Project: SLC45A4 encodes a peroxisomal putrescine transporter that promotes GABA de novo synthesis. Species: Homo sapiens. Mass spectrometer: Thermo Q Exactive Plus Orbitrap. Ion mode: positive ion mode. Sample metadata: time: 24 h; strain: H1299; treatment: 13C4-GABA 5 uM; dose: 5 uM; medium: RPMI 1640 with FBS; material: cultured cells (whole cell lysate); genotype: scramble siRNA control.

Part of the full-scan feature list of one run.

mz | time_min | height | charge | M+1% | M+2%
202.038 | 2.15 | 7.2e4 | - | - | -
120.048 | 2.16 | 1.1e5 | - | - | -
289.248 | 2.16 | 9.4e4 | - | - | -
295.157 | 2.16 | 3.3e4 | - | - | -
241.973 | 2.16 | 4.2e4 | - | - | -
296.206 | 2.16 | 4.1e4 | - | - | -
302.243 | 2.17 | 6.3e4 | - | - | -
266.174 | 2.17 | 4.6e4 | - | - | -
431.383 | 2.18 | 1.2e5 | 1 | 28 | -
211.012 | 2.18 | 9.4e4 | - | - | -
252.159 | 2.18 | 4.7e4 | - | - | -
114.128 | 2.18 | 4.4e4 | - | - | -
203.223 | 2.18 | 1.6e5 | - | - | -
168.052 | 2.18 | 4.7e4 | - | - | -
273.253 | 2.18 | 4.0e4 | - | - | -
166.667 | 2.19 | 1.4e5 | - | - | -
356.990 | 2.19 | 4.3e4 | - | - | -
340.020 | 2.19 | 3.6e4 | - | - | -
186.112 | 2.19 | 3.4e4 | - | - | -
189.018 | 2.19 | 4.5e4 | - | - | -
337.104 | 2.20 | 7.0e4 | - | - | -
419.274 | 2.20 | 1.8e5 | - | - | -
125.107 | 2.20 | 1.1e5 | - | - | -
144.138 | 2.20 | 4.3e4 | - | - | -
225.997 | 2.21 | 4.7e4 | - | - | -
158.165 | 2.22 | 1.0e5 | - | - | -
149.013 | 2.22 | 6.0e4 | - | - | -
217.106 | 2.22 | 9.8e4 | - | - | -
165.001 | 2.22 | 4.4e4 | - | - | -
201.996 | 2.22 | 3.4e4 | - | - | -
128.953 | 2.23 | 1.2e5 | - | - | -
384.207 | 2.23 | 5.9e4 | - | - | -
239.088 | 2.23 | 4.0e4 | - | - | -
263.984 | 2.23 | 4.6e4 | - | - | -
444.379 | 2.24 | 1.4e5 | 1 | 30 | -
379.993 | 2.24 | 1.3e5 | - | - | -
130.086 | 2.24 | 8.3e4 | - | - | -
316.001 | 2.24 | 3.5e4 | - | - | -
175.001 | 2.24 | 1.7e5 | - | - | -
129.139 | 2.24 | 1.0e5 | - | - | -
202.000 | 2.24 | 7.3e4 | - | - | -
408.308 | 2.24 | 5.5e4 | - | - | -
365.135 | 2.25 | 6.4e4 | - | - | -
72.081 | 2.26 | 5.1e4 | - | - | -
129.094 | 2.26 | 1.5e5 | - | - | -
181.982 | 2.26 | 5.2e4 | - | - | -
183.032 | 2.27 | 7.0e4 | - | - | -
206.027 | 2.27 | 2.4e5 | - | - | -
344.984 | 2.27 | 7.7e4 | - | - | -
115.117 | 2.27 | 6.3e4 | - | - | -
167.055 | 2.27 | 6.3e4 | - | - | -
200.034 | 2.27 | 5.6e4 | - | - | -
364.016 | 2.29 | 6.3e4 | - | - | -
329.243 | 2.29 | 4.6e4 | - | - | -
201.026 | 2.29 | 1.5e5 | - | - | -
247.003 | 2.29 | 1.4e5 | - | - | -
223.008 | 2.29 | 1.3e5 | - | - | -
159.970 | 2.30 | 8.0e4 | - | - | -
147.076 | 2.30 | 5.0e4 | - | - | -
302.973 | 2.31 | 4.9e4 | - | - | -
230.175 | 2.31 | 3.5e4 | - | - | -
196.154 | 2.32 | 2.1e5 | - | - | -
208.024 | 2.32 | 3.8e4 | - | - | -
423.944 | 2.33 | 3.3e4 | - | - | -
245.042 | 2.33 | 3.5e4 | - | - | -
292.284 | 2.35 | 4.3e4 | - | - | -
97.076 | 2.36 | 1.4e5 | - | - | -
420.970 | 2.37 | 1.2e5 | - | - | -
325.143 | 2.37 | 3.5e4 | - | - | -
196.952 | 2.37 | 3.3e4 | - | - | -
316.001 | 2.37 | 3.3e4 | - | - | -
204.016 | 2.37 | 5.6e4 | - | - | -
177.007 | 2.37 | 5.2e4 | - | - | -
404.992 | 2.37 | 5.0e4 | - | - | -
378.959 | 2.37 | 3.5e4 | - | - | -
141.983 | 2.38 | 5.1e4 | - | - | -
213.969 | 2.39 | 5.1e4 | - | - | -
141.998 | 2.39 | 4.4e4 | - | - | -
256.964 | 2.40 | 9.5e4 | - | - | -
112.979 | 2.40 | 6.0e4 | - | - | -
157.083 | 2.40 | 5.3e4 | - | - | -
184.045 | 2.40 | 2.5e5 | - | - | -
265.955 | 2.40 | 1.1e5 | - | - | -
440.002 | 2.40 | 4.1e4 | - | - | -
202.180 | 2.41 | 1.6e5 | - | - | -
107.967 | 2.42 | 8.7e4 | - | - | -
146.067 | 2.42 | 5.0e4 | - | - | -
322.005 | 2.42 | 4.3e4 | - | - | -
320.341 | 2.42 | 3.4e4 | - | - | -
278.955 | 2.44 | 4.2e4 | - | - | -
337.983 | 2.44 | 3.6e4 | - | - | -
198.989 | 2.45 | 1.6e5 | - | - | -
571.931 | 2.45 | 7.5e4 | - | - | -
401.206 | 2.45 | 5.4e4 | - | - | -
158.996 | 2.46 | 1.2e5 | - | - | -
554.904 | 2.46 | 1.2e5 | 1 | 23 | -
496.956 | 2.46 | 6.4e4 | - | - | -
537.878 | 2.46 | 5.7e4 | - | - | -
214.987 | 2.46 | 4.4e4 | - | - | -
382.968 | 2.46 | 5.5e4 | - | - | -
152.070 | 2.46 | 4.4e4 | - | - | -
240.999 | 2.47 | 3.8e4 | - | - | -
240.027 | 2.47 | 3.3e4 | - | - | -
218.033 | 2.48 | 2.1e5 | - | - | -
162.907 | 2.48 | 5.5e4 | - | - | -
260.044 | 2.48 | 5.0e4 | - | - | -
420.278 | 2.48 | 4.4e4 | - | - | -
436.341 | 2.48 | 8.3e4 | - | - | -
315.963 | 2.51 | 5.4e4 | - | - | -
320.896 | 2.51 | 4.2e4 | - | - | -
159.007 | 2.52 | 4.6e4 | - | - | -
296.956 | 2.52 | 4.4e4 | - | - | -
339.970 | 2.53 | 3.5e4 | - | - | -
200.033 | 2.54 | 1.8e5 | - | - | -
184.056 | 2.55 | 5.2e4 | - | - | -
237.944 | 2.55 | 3.2e4 | - | - | -
241.010 | 2.56 | 3.9e4 | - | - | -
233.078 | 2.56 | 7.1e4 | - | - | -
240.975 | 2.56 | 4.4e4 | - | - | -
142.976 | 2.57 | 3.7e4 | - | - | -
237.978 | 2.57 | 3.5e4 | - | - | -
414.953 | 2.57 | 3.3e4 | - | - | -
197.992 | 2.57 | 3.9e4 | - | - | -
175.985 | 2.60 | 4.0e4 | - | - | -
176.996 | 2.61 | 6.5e4 | - | - | -
225.072 | 2.63 | 2.1e5 | - | - | -
254.996 | 2.63 | 4.3e4 | - | - | -
142.122 | 2.63 | 3.6e4 | - | - | -
339.017 | 2.64 | 2.5e5 | - | - | -
139.018 | 2.64 | 7.2e4 | - | - | -
340.996 | 2.67 | 8.7e4 | - | - | -
255.980 | 2.68 | 1.4e5 | - | - | -
186.043 | 2.68 | 4.1e4 | - | - | -
136.062 | 2.69 | 3.0e5 | - | - | -
150.055 | 2.69 | 5.0e4 | - | - | -
142.035 | 2.70 | 1.3e5 | - | - | -
158.972 | 2.70 | 5.3e4 | - | - | -
125.025 | 2.70 | 3.9e4 | - | - | -
168.065 | 2.71 | 1.4e5 | - | - | -
341.941 | 2.71 | 4.8e4 | - | - | -
126.022 | 2.71 | 3.8e4 | - | - | -
116.986 | 2.71 | 4.0e4 | - | - | -
280.979 | 2.71 | 3.9e4 | - | - | -
295.158 | 2.71 | 3.6e4 | - | - | -
225.196 | 2.71 | 3.5e4 | - | - | -
224.979 | 2.72 | 1.5e5 | - | - | -
322.989 | 2.72 | 8.0e4 | - | - | -
94.101 | 2.72 | 4.6e4 | - | - | -
299.970 | 2.73 | 1.1e5 | - | - | -
455.979 | 2.73 | 6.1e4 | - | - | -
336.310 | 2.73 | 5.3e4 | - | - | -
145.133 | 2.73 | 3.2e4 | - | - | -
323.039 | 2.74 | 1.3e5 | - | - | -
297.006 | 2.74 | 9.2e4 | - | - | -
414.953 | 2.74 | 3.3e4 | - | - | -
301.983 | 2.74 | 3.2e4 | - | - | -
100.087 | 2.74 | 4.6e4 | - | - | -
159.015 | 2.76 | 4.4e4 | - | - | -
227.069 | 2.76 | 4.3e4 | - | - | -
325.019 | 2.76 | 3.8e4 | - | - | -
242.052 | 2.77 | 1.1e5 | - | - | -
366.962 | 2.79 | 3.4e4 | - | - | -
279.919 | 2.80 | 8.6e4 | - | - | -
249.999 | 2.81 | 5.1e4 | - | - | -
241.972 | 2.81 | 3.3e4 | - | - | -
532.160 | 2.83 | 3.3e4 | - | - | -
202.056 | 2.86 | 6.1e4 | - | - | -
97.992 | 2.86 | 5.2e4 | - | - | -
268.103 | 2.87 | 2.2e5 | 1 | 11 | -
120.056 | 2.90 | 3.6e4 | - | - | -
207.992 | 2.91 | 5.1e4 | - | - | -
80.050 | 2.91 | 3.3e4 | - | - | -
396.932 | 2.92 | 3.4e4 | - | - | -
193.002 | 2.92 | 3.4e4 | - | - | -
137.046 | 2.93 | 7.7e4 | - | - | -
89.108 | 2.93 | 5.4e4 | - | - | -
281.029 | 2.94 | 1.0e5 | - | - | -
282.013 | 2.94 | 1.1e5 | - | - | -
191.022 | 2.95 | 3.9e4 | - | - | -
201.996 | 2.96 | 3.3e4 | - | - | -
280.953 | 2.97 | 1.2e5 | - | - | -
296.242 | 2.97 | 4.5e4 | - | - | -
279.969 | 2.98 | 4.0e4 | - | - | -
282.932 | 2.99 | 6.1e4 | - | - | -
389.214 | 2.99 | 4.9e4 | - | - | -
148.042 | 2.99 | 3.6e4 | - | - | -
116.107 | 3.01 | 1.4e5 | - | - | -
225.029 | 3.04 | 1.7e5 | - | - | -
239.018 | 3.04 | 9.6e4 | - | - | -
184.003 | 3.04 | 2.9e5 | - | - | -
240.002 | 3.05 | 4.7e4 | - | - | -
341.991 | 3.05 | 4.1e4 | - | - | -
168.025 | 3.05 | 3.8e4 | - | - | -
342.975 | 3.05 | 3.5e4 | - | - | -
238.943 | 3.07 | 7.0e4 | - | - | -
213.159 | 3.07 | 5.9e4 | - | - | -
172.094 | 3.08 | 7.2e4 | - | - | -
238.936 | 3.08 | 5.6e4 | - | - | -
314.922 | 3.09 | 4.1e4 | - | - | -
243.083 | 3.09 | 3.4e4 | - | - | -
195.044 | 3.09 | 3.4e4 | - | - | -
256.984 | 3.10 | 5.5e4 | - | - | -
199.957 | 3.10 | 8.1e4 | - | - | -
272.962 | 3.10 | 3.5e4 | - | - | -
197.960 | 3.11 | 2.0e5 | - | - | -
238.986 | 3.11 | 5.9e4 | - | - | -
298.994 | 3.11 | 1.0e5 | - | - | -
331.904 | 3.11 | 5.9e4 | - | - | -
300.992 | 3.11 | 3.4e4 | - | - | -
313.835 | 3.11 | 3.3e4 | - | - | -
314.972 | 3.12 | 2.0e5 | - | - | -
231.874 | 3.12 | 9.5e4 | - | - | -
297.935 | 3.12 | 6.0e4 | - | - | -
326.839 | 3.12 | 5.9e4 | - | - | -
192.845 | 3.12 | 5.0e4 | - | - | -
309.857 | 3.12 | 4.7e4 | - | - | -
256.909 | 3.12 | 4.1e4 | - | - | -
156.934 | 3.12 | 3.5e4 | - | - | -
196.992 | 3.12 | 3.3e4 | - | - | -
173.916 | 3.13 | 2.3e5 | - | - | -
214.942 | 3.13 | 2.3e5 | - | - | -
175.913 | 3.13 | 1.5e5 | - | - | -
233.871 | 3.13 | 8.2e4 | - | - | -
316.969 | 3.13 | 7.2e4 | - | - | -
190.848 | 3.13 | 6.0e4 | - | - | -
307.860 | 3.13 | 5.1e4 | - | - | -
127.073 | 3.13 | 3.7e4 | - | - | -
275.943 | 3.13 | 3.6e4 | - | - | -
153.090 | 3.13 | 3.4e4 | - | - | -
290.928 | 3.13 | 1.6e5 | 1 | 24 | 65
216.939 | 3.13 | 1.6e5 | - | - | -
80.948 | 3.13 | 1.1e5 | - | - | -
273.946 | 3.13 | 9.0e4 | - | - | -
198.965 | 3.13 | 7.8e4 | - | - | -
310.862 | 3.13 | 5.9e4 | - | - | -
274.950 | 3.13 | 5.4e4 | - | - | -
324.842 | 3.13 | 4.7e4 | - | - | -
229.198 | 3.13 | 4.4e4 | - | - | -
200.962 | 3.14 | 5.8e4 | - | - | -
174.010 | 3.14 | 5.2e4 | - | - | -
308.865 | 3.14 | 4.2e4 | - | - | -
82.945 | 3.14 | 4.1e4 | - | - | -
250.906 | 3.14 | 4.0e4 | - | - | -
157.938 | 3.14 | 3.4e4 | - | - | -
170.957 | 3.15 | 1.9e5 | - | - | -
266.884 | 3.15 | 6.7e4 | - | - | -
268.880 | 3.15 | 6.1e4 | - | - | -
276.948 | 3.15 | 4.9e4 | - | - | -
252.903 | 3.15 | 4.8e4 | - | - | -
293.929 | 3.15 | 3.8e4 | - | - | -
158.981 | 3.15 | 2.9e5 | - | - | -
168.960 | 3.15 | 2.9e5 | - | - | -
115.957 | 3.15 | 1.7e5 | - | - | -
132.984 | 3.15 | 6.3e4 | - | - | -
117.954 | 3.15 | 5.6e4 | - | - | -
174.956 | 3.15 | 5.1e4 | - | - | -
718.019 | 3.16 | 4.5e4 | - | - | -
215.983 | 3.16 | 4.0e4 | - | - | -
211.984 | 3.16 | 1.8e5 | - | - | -
194.009 | 3.16 | 1.3e5 | - | - | -
196.007 | 3.16 | 1.1e5 | - | - | -
152.983 | 3.16 | 8.6e4 | - | - | -
247.092 | 3.16 | 4.7e4 | - | - | -
716.023 | 3.16 | 3.5e4 | - | - | -
209.987 | 3.17 | 2.5e5 | - | - | -
88.112 | 3.18 | 1.2e5 | - | - | -
174.994 | 3.18 | 1.2e5 | - | - | -
246.169 | 3.19 | 1.9e5 | 1 | 14 | -
186.971 | 3.19 | 5.0e4 | - | - | -
152.116 | 3.20 | 4.4e4 | - | - | -
121.148 | 3.22 | 5.8e4 | - | - | -
499.055 | 3.24 | 3.6e4 | - | - | -
132.102 | 3.25 | 1.4e5 | - | - | -
553.057 | 3.25 | 4.9e4 | - | - | -
721.053 | 3.27 | 7.5e4 | - | - | -
259.103 | 3.27 | 6.6e4 | - | - | -
395.047 | 3.27 | 3.2e4 | - | - | -
707.074 | 3.27 | 1.3e5 | - | - | -
446.053 | 3.27 | 7.9e4 | - | - | -
177.043 | 3.27 | 7.6e4 | - | - | -
393.049 | 3.27 | 5.2e4 | - | - | -
448.050 | 3.27 | 5.2e4 | - | - | -
285.046 | 3.28 | 7.6e4 | - | - | -
342.043 | 3.29 | 1.0e5 | - | - | -
716.059 | 3.29 | 7.2e4 | - | - | -
444.056 | 3.29 | 6.7e4 | - | - | -
154.645 | 3.29 | 3.7e4 | - | - | -
338.049 | 3.30 | 3.0e5 | - | - | -
719.056 | 3.30 | 2.4e5 | - | - | -
340.046 | 3.30 | 2.3e5 | - | - | -
179.040 | 3.30 | 7.1e4 | - | - | -
283.049 | 3.30 | 4.7e4 | - | - | -
718.056 | 3.31 | 4.2e4 | - | - | -
336.052 | 3.31 | 1.5e5 | - | - | -
552.059 | 3.32 | 4.9e4 | - | - | -
391.053 | 3.33 | 5.2e4 | - | - | -
554.056 | 3.33 | 4.7e4 | - | - | -
287.043 | 3.33 | 4.6e4 | - | - | -
551.060 | 3.33 | 3.5e4 | - | - | -
112.051 | 3.41 | 4.6e4 | - | - | -
176.991 | 3.43 | 4.3e4 | - | - | -
240.144 | 3.47 | 3.3e4 | - | - | -
200.008 | 3.50 | 1.9e5 | - | - | -
188.968 | 3.50 | 3.6e4 | - | - | -
172.097 | 3.50 | 5.5e4 | - | - | -
170.993 | 3.50 | 3.6e4 | - | - | -
157.987 | 3.52 | 4.3e4 | - | - | -
154.980 | 3.54 | 6.5e4 | - | - | -
213.981 | 3.55 | 3.9e4 | - | - | -
82.945 | 3.55 | 3.5e4 | - | - | -
266.884 | 3.57 | 6.0e4 | - | - | -
250.906 | 3.58 | 3.5e4 | - | - | -
273.167 | 3.59 | 7.5e4 | - | - | -
293.929 | 3.59 | 3.6e4 | - | - | -
252.903 | 3.61 | 3.8e4 | - | - | -
290.928 | 3.62 | 1.4e5 | 1 | 26 | -
200.962 | 3.62 | 5.6e4 | - | - | -
310.862 | 3.62 | 5.5e4 | - | - | -
245.995 | 3.62 | 5.2e4 | - | - | -
268.880 | 3.62 | 5.0e4 | - | - | -
338.341 | 3.62 | 1.8e5 | 1 | 24 | -
152.056 | 3.62 | 7.0e4 | - | - | -
274.950 | 3.62 | 5.1e4 | - | - | -
80.948 | 3.63 | 9.3e4 | - | - | -
204.968 | 3.64 | 9.6e4 | - | - | -
198.185 | 3.64 | 5.6e4 | - | - | -
308.865 | 3.64 | 3.4e4 | - | - | -
218.942 | 3.64 | 3.3e4 | - | - | -
167.106 | 3.64 | 4.2e4 | - | - | -
165.091 | 3.64 | 3.9e4 | - | - | -
324.842 | 3.64 | 3.8e4 | - | - | -
186.112 | 3.64 | 3.8e4 | - | - | -
182.947 | 3.64 | 3.6e4 | - | - | -
307.860 | 3.64 | 3.5e4 | - | - | -
206.965 | 3.64 | 3.4e4 | - | - | -
198.965 | 3.65 | 7.0e4 | - | - | -
316.969 | 3.65 | 5.9e4 | - | - | -
173.128 | 3.65 | 4.9e4 | - | - | -
157.076 | 3.65 | 4.3e4 | - | - | -
209.153 | 3.65 | 4.3e4 | - | - | -
226.180 | 3.66 | 2.2e5 | 1 | 17 | -
244.190 | 3.66 | 1.3e5 | - | - | -
164.078 | 3.66 | 7.1e4 | - | - | -
221.900 | 3.66 | 4.9e4 | - | - | -
276.948 | 3.66 | 4.2e4 | - | - | -
309.857 | 3.66 | 3.8e4 | - | - | -
192.845 | 3.66 | 3.7e4 | - | - | -
358.200 | 3.66 | 3.6e4 | - | - | -
134.081 | 3.66 | 3.3e4 | - | - | -
252.143 | 3.66 | 3.3e4 | - | - | -
173.916 | 3.66 | 1.8e5 | - | - | -
314.972 | 3.66 | 1.7e5 | - | - | -
170.117 | 3.66 | 5.9e4 | - | - | -
326.839 | 3.66 | 5.2e4 | - | - | -
275.943 | 3.66 | 3.4e4 | - | - | -
262.927 | 3.66 | 3.3e4 | - | - | -
273.946 | 3.67 | 8.4e4 | - | - | -
292.925 | 3.68 | 9.5e4 | - | - | -
231.874 | 3.68 | 6.7e4 | - | - | -
216.945 | 3.68 | 4.6e4 | - | - | -
190.848 | 3.68 | 4.1e4 | - | - | -
215.125 | 3.69 | 1.1e5 | - | - | -
180.950 | 3.69 | 4.4e4 | - | - | -
401.206 | 3.69 | 4.1e4 | - | - | -
303.065 | 3.69 | 4.1e4 | - | - | -
214.942 | 3.69 | 2.0e5 | - | - | -
216.939 | 3.69 | 1.4e5 | - | - | -
175.913 | 3.69 | 1.2e5 | - | - | -
233.871 | 3.69 | 6.5e4 | - | - | -
188.070 | 3.70 | 1.4e5 | - | - | -
223.897 | 3.70 | 3.4e4 | - | - | -
160.094 | 3.71 | 3.8e4 | - | - | -
140.037 | 3.72 | 1.8e5 | - | - | -
185.080 | 3.72 | 3.3e4 | - | - | -
272.078 | 3.72 | 1.6e5 | - | - | -
185.164 | 3.72 | 4.6e4 | - | - | -
404.957 | 3.72 | 3.7e4 | - | - | -
419.274 | 3.73 | 1.2e5 | - | - | -
269.087 | 3.73 | 3.7e4 | - | - | -
332.133 | 3.73 | 3.6e4 | - | - | -
311.031 | 3.73 | 3.6e4 | - | - | -
412.070 | 3.74 | 6.5e4 | - | - | -
296.170 | 3.74 | 3.3e4 | - | - | -
331.128 | 3.75 | 2.7e5 | - | - | -
371.043 | 3.75 | 6.0e4 | - | - | -
137.046 | 3.75 | 5.4e4 | - | - | -
333.152 | 3.75 | 5.3e4 | - | - | -
98.072 | 3.75 | 4.7e4 | - | - | -
298.994 | 3.75 | 9.1e4 | - | - | -
297.935 | 3.76 | 6.2e4 | - | - | -
256.909 | 3.77 | 3.4e4 | - | - | -
238.987 | 3.78 | 4.6e4 | - | - | -
325.143 | 3.79 | 3.3e4 | - | - | -
176.996 | 3.81 | 4.8e4 | - | - | -
331.904 | 3.81 | 3.8e4 | - | - | -
444.379 | 3.83 | 7.7e4 | - | - | -
197.960 | 3.83 | 1.7e5 | - | - | -
300.992 | 3.83 | 3.4e4 | - | - | -
173.078 | 3.85 | 1.3e5 | - | - | -
158.972 | 3.85 | 4.3e4 | - | - | -
